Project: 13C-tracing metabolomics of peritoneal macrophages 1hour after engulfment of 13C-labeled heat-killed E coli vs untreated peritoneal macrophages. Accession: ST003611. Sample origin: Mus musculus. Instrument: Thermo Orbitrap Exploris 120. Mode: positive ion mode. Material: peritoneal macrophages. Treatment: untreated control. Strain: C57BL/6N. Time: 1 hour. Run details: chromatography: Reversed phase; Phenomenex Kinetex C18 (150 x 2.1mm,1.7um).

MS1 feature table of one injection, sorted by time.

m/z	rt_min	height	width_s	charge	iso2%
244.191	1.94	1.2e6	2	1	-
135.081	1.94	2.4e5	2	-	-
528.309	1.94	1.9e5	3	1	-
504.308	1.94	1.9e5	4	-	-
550.387	1.94	1.8e5	5	-	-
250.619	1.94	1.3e5	2	-	-
141.091	1.94	1.1e5	7	-	-
760.934	1.94	9.1e4	8	-	-
251.619	1.94	7.1e4	1	-	-
327.180	1.94	6.9e4	1	-	-
109.522	1.95	5.4e5	15	-	-
369.264	1.95	3.4e5	2	1	-
151.112	1.95	3.1e5	2	-	-
199.130	1.95	3.1e5	2	-	-
175.169	1.95	2.3e5	2	-	-
594.377	1.95	2.1e5	3	1	-
443.241	1.95	2.0e5	2	-	-
366.139	1.95	1.7e5	10	-	-
230.106	1.95	1.6e5	2	-	-
158.986	1.95	1.1e5	14	-	-
144.138	1.95	1.1e5	2	-	-
450.343	1.95	8.7e4	1	-	-
120.026	1.95	8.5e4	11	-	-
371.316	1.95	7.7e5	9	-	-
422.311	1.95	7.0e5	2	1	-
524.335	1.95	2.8e5	2	1	-
89.008	1.95	2.1e5	13	-	-
272.258	1.95	1.5e5	1	-	-
119.014	1.95	1.3e5	16	-	-
627.536	1.95	1.2e5	12	-	-
157.159	1.95	1.1e5	2	-	-
498.283	1.95	8.8e4	3	-	-
369.225	1.95	8.8e4	14	-	-
443.256	1.95	6.8e4	3	-	-
572.371	1.95	6.8e4	2	-	-
90.507	1.96	3.5e5	12	-	-
791.563	1.96	3.3e5	15	1	-
156.991	1.96	2.7e5	15	-	-
388.306	1.96	2.4e5	2	-	-
316.660	1.96	1.1e5	2	-	-
384.325	1.96	1.1e5	12	-	-
331.260	1.96	1.0e5	1	-	-
606.377	1.96	9.5e4	4	-	-
200.237	1.96	9.4e4	2	-	-
279.156	1.96	8.3e4	8	-	-
435.306	1.96	7.2e4	2	-	-
277.141	1.96	6.9e4	2	-	-
518.322	1.96	9.8e5	2	1	-
296.146	1.96	4.0e5	2	2	-
288.290	1.96	3.5e5	2	-	-
762.528	1.96	2.4e5	14	-	-
245.211	1.96	2.0e5	5	-	-
400.764	1.96	2.0e5	8	-	-
115.964	1.96	1.9e5	16	-	-
304.285	1.96	1.9e5	2	-	-
406.748	1.96	1.5e5	11	-	-
114.017	1.96	1.0e5	8	-	-
885.549	1.96	8.1e4	10	-	-
839.562	1.96	6.7e4	9	-	-
256.263	1.96	6.6e4	16	-	-
99.512	1.97	9.7e5	11	-	-
344.280	1.97	6.3e5	2	1	-
393.740	1.97	2.9e5	10	-	-
508.340	1.97	2.0e5	4	1	-
690.563	1.97	1.2e5	11	-	-
789.548	1.97	1.1e5	16	-	-
185.154	1.97	1.0e5	3	-	-
311.222	1.97	1.0e5	15	-	-
512.394	1.97	9.4e4	1	-	-
209.013	1.97	8.7e4	8	-	-
408.349	1.97	7.9e4	3	-	-
155.993	1.97	7.8e4	3	-	-
596.393	1.97	7.1e4	1	-	-
336.780	1.97	7.0e4	6	-	-
230.248	1.97	1.2e6	2	1	-
790.560	1.97	7.0e5	13	-	-
131.534	1.97	6.0e5	12	-	-
111.522	1.97	4.1e5	14	-	-
139.988	1.97	2.6e5	12	-	-
214.253	1.97	2.3e5	2	-	-
112.520	1.97	1.9e5	9	-	-
213.110	1.97	1.5e5	2	-	-
420.764	1.97	1.3e5	12	-	-
91.505	1.97	1.2e5	13	-	-
112.518	1.97	9.1e4	10	-	-
267.193	1.97	8.4e4	1	-	-
216.141	1.97	8.2e4	10	-	-
730.574	1.97	7.9e4	2	-	-
652.382	1.97	7.6e4	6	-	-
815.988	1.97	7.3e4	3	-	-
227.201	1.97	4.3e5	3	1	-
398.340	1.97	4.2e5	9	-	-
130.533	1.97	3.3e5	15	-	-
407.756	1.97	2.5e5	14	2	-
372.319	1.97	1.8e5	9	-	-
215.164	1.97	1.7e5	2	-	-
298.274	1.97	1.6e5	2	-	-
130.522	1.97	1.2e5	13	-	-
394.338	1.97	1.2e5	5	-	-
757.670	1.97	1.1e5	21	-	-
